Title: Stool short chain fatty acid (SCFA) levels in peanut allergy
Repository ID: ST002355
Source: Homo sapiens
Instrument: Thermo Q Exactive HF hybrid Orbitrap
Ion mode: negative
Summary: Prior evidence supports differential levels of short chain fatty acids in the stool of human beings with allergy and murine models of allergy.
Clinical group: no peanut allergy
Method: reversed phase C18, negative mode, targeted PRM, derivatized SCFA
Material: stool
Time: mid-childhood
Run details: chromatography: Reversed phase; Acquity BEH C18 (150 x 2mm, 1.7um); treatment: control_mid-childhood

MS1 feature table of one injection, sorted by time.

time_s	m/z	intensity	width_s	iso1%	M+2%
383	481.877	5.4e3	16	-	-
383	318.875	6.0e3	7	-	-
383	224.883	5.6e3	3	-	-
383	209.834	5.4e3	3	-	-
383	235.993	5.2e3	1	-	-
384	174.914	2.5e4	7	-	-
384	475.861	5.7e3	25	-	-
384	295.882	5.6e3	42	-	-
384	192.932	5.3e3	8	-	-
384	248.891	5.1e3	2	-	-
384	266.079	8.5e3	3	-	-
384	468.898	5.9e3	2	-	-
384	416.848	5.8e3	11	-	-
384	300.932	5.7e3	7	-	-
384	271.925	7.8e3	27	-	-
385	174.996	2.4e4	9	-	-
385	215.010	2.2e4	1	-	-
385	182.921	2.0e4	15	-	-
385	199.899	1.1e4	2	-	-
385	263.150	1.0e4	29	-	-
385	180.931	7.4e3	1	-	-
385	243.010	6.7e3	11	-	-
385	207.984	5.8e3	6	-	-
385	259.920	5.7e3	18	-	-
385	235.990	1.2e4	9	-	-
385	265.851	8.1e3	58	-	-
385	172.867	5.8e3	7	-	-
385	235.962	5.4e3	5	-	-
385	491.202	5.4e3	1	-	-
386	319.890	5.5e3	3	-	-
386	343.894	5.4e3	8	-	-
386	158.014	5.3e3	9	-	-
386	295.906	5.6e3	7	-	-
386	199.097	5.2e3	9	-	-
386	331.082	1.4e4	3	-	-
386	199.899	1.1e4	8	-	-
386	362.148	9.3e3	2	-	-
387	365.890	7.9e3	9	-	-
387	162.912	5.3e3	2	-	-
387	169.086	5.3e3	6	-	-
387	267.887	6.6e3	21	-	-
387	377.844	5.8e3	20	-	-
387	392.847	5.7e3	9	-	-
387	390.893	5.6e3	6	-	-
387	166.014	7.0e3	5	-	-
387	354.896	5.3e3	4	-	-
388	292.058	1.2e4	3	-	-
388	284.932	6.3e3	25	-	-
388	317.893	6.2e3	5	-	-
388	237.925	8.0e3	61	-	-
388	244.888	5.4e3	17	-	-
388	228.994	5.6e3	12	-	-
389	196.947	9.9e3	26	-	-
389	242.876	7.1e3	18	-	-
389	236.912	5.4e3	6	-	-
389	287.913	5.6e3	2	-	-
389	332.051	1.4e4	3	-	-
389	361.962	9.2e3	3	-	-
389	363.960	7.2e3	3	-	-
389	192.932	5.3e3	16	-	-
389	327.059	3.2e4	3	-	-
389	360.954	2.1e4	3	-	-
389	220.073	1.3e4	3	-	-
389	323.901	6.5e3	27	-	-
389	256.937	5.5e3	11	-	-
390	174.914	2.5e4	6	-	-
390	362.952	1.5e4	3	-	-
390	278.971	8.2e3	35	-	-
390	151.039	7.5e3	59	-	-
390	393.227	6.0e3	2	-	-
390	220.913	5.4e3	12	-	-
390	300.040	5.5e3	2	-	-
390	303.111	1.1e4	2	-	-
391	173.118	5.6e3	32	-	-
391	252.099	8.7e3	4	-	-
391	158.014	5.4e3	5	-	-
392	243.011	6.9e3	9	-	-
392	422.946	5.6e3	5	-	-
393	298.105	2.2e4	3	-	-
393	235.991	1.3e4	6	-	-
393	334.082	6.4e3	2	-	-
393	361.101	5.7e3	2	-	-
393	187.873	5.5e3	10	-	-
393	206.057	2.9e4	3	-	-
393	344.110	8.1e3	4	-	-
393	266.079	7.9e3	3	-	-
393	443.832	6.1e3	8	-	-
393	339.910	6.9e3	12	-	-
393	186.934	6.3e3	7	-	-
393	199.899	1.0e4	1	-	-
393	354.106	9.0e3	3	-	-
393	292.114	8.3e3	3	-	-
394	174.997	2.4e4	6	-	-
394	181.016	1.2e4	6	-	-
394	336.041	8.8e3	3	-	-
394	237.956	5.9e3	4	-	-
394	207.984	5.7e3	8	-	-
394	160.915	5.2e3	17	-	-
394	179.034	7.2e3	21	-	-
394	364.200	6.5e3	2	-	-
394	278.079	6.5e3	3	-	-
394	343.894	5.3e3	8	-	-
395	294.074	5.3e3	2	-	-
395	369.922	5.2e3	11	-	-
395	201.906	5.2e3	1	-	-
395	158.014	5.1e3	4	-	-
395	250.084	8.4e3	2	-	-
395	342.131	8.1e3	2	-	-
395	415.867	6.6e3	25	-	-
395	193.926	5.8e3	17	-	-
395	344.980	5.3e3	13	-	-
395	254.078	7.6e3	6	-	-
395	191.107	7.3e3	43	-	-
395	222.886	7.1e3	63	-	-
395	155.873	5.4e3	5	-	-
395	156.915	5.3e3	6	-	-
395	434.874	5.2e3	7	-	-
395	174.914	2.4e4	4	-	-
395	409.137	1.9e4	2	-	-
395	310.051	6.5e3	2	-	-
395	224.883	5.3e3	10	-	-
396	180.929	1.2e4	4	-	-
396	199.899	1.0e4	3	-	-
396	235.963	6.1e3	7	-	-
396	256.937	5.6e3	10	-	-
396	398.887	8.6e3	8	-	-
396	473.155	5.9e3	2	-	-
396	317.893	5.9e3	11	-	-
396	222.906	5.2e3	15	-	-
396	352.077	6.7e3	2	-	-
397	306.071	2.0e4	3	-	-
397	334.974	1.1e4	3	-	-
397	274.061	1.2e4	3	-	-
397	337.116	1.1e4	3	-	-
397	336.972	9.4e3	3	-	-
397	411.855	6.6e3	36	-	-
397	294.915	5.5e3	5	-	-
397	280.008	5.4e3	10	-	-
397	374.059	5.4e3	1	-	-
397	362.148	7.0e3	2	-	-
397	276.063	6.3e3	2	-	-
397	264.910	5.2e3	13	-	-
398	189.113	5.1e3	2	-	-
398	379.090	1.6e4	3	-	-
398	352.071	7.4e3	3	-	-
398	430.088	6.3e3	2	-	-
398	384.082	6.2e3	2	-	-
398	177.952	5.5e3	27	-	-
398	380.158	5.3e3	2	-	-
399	280.094	1.6e4	3	-	-
399	182.921	1.5e4	4	-	-
399	308.908	5.6e3	18	-	-
399	169.086	5.3e3	6	-	-
399	204.937	6.1e3	37	-	-
399	300.920	5.2e3	7	-	-
399	211.046	1.2e4	3	-	-
399	163.039	6.0e3	11	-	-
400	339.911	7.3e3	15	-	-
400	214.948	5.9e3	11	-	-
400	299.115	2.7e4	3	-	-
400	309.964	2.2e4	3	-	-
400	199.899	8.9e3	4	-	-
400	168.002	8.4e3	14	-	-
400	377.951	5.8e3	3	-	-
400	377.858	5.4e3	2	-	-
400	266.115	1.7e4	3	-	-
400	336.168	8.1e3	2	-	-
400	261.851	8.1e3	62	-	-
400	255.011	6.6e3	2	-	-
400	299.935	5.7e3	3	-	-
400	252.099	5.2e3	3	-	-
401	249.032	7.1e3	3	-	-
401	402.117	8.0e3	3	-	-
401	198.922	5.3e3	15	-	-
401	239.123	5.1e3	13	-	-
401	235.990	1.2e4	10	-	-
401	179.034	5.6e3	5	-	-
402	215.010	3.4e4	1	-	-
402	180.813	7.0e3	10	-	-
402	482.878	5.7e3	18	-	-
402	156.987	5.3e3	12	-	-
402	199.899	1.0e4	3	-	-
402	189.053	5.6e3	12	-	-
402	296.089	5.2e3	2	-	-
402	290.972	5.1e3	2	-	-
402	448.220	2.0e4	3	-	-
402	421.201	1.2e4	3	-	-
402	298.105	9.0e3	3	-	-
402	355.894	5.6e3	20	-	-
402	416.847	5.2e3	2	-	-
403	473.155	1.4e4	3	-	-
403	280.058	1.2e4	3	-	-
403	167.071	5.6e3	12	-	-
403	164.895	5.1e3	8	-	-
403	450.231	1.6e4	3	-	-
403	238.047	1.4e4	3	-	-
403	250.084	6.4e3	3	-	-
404	413.017	8.8e3	2	-	-
404	220.073	8.3e3	2	-	-
404	334.881	6.7e3	43	-	-
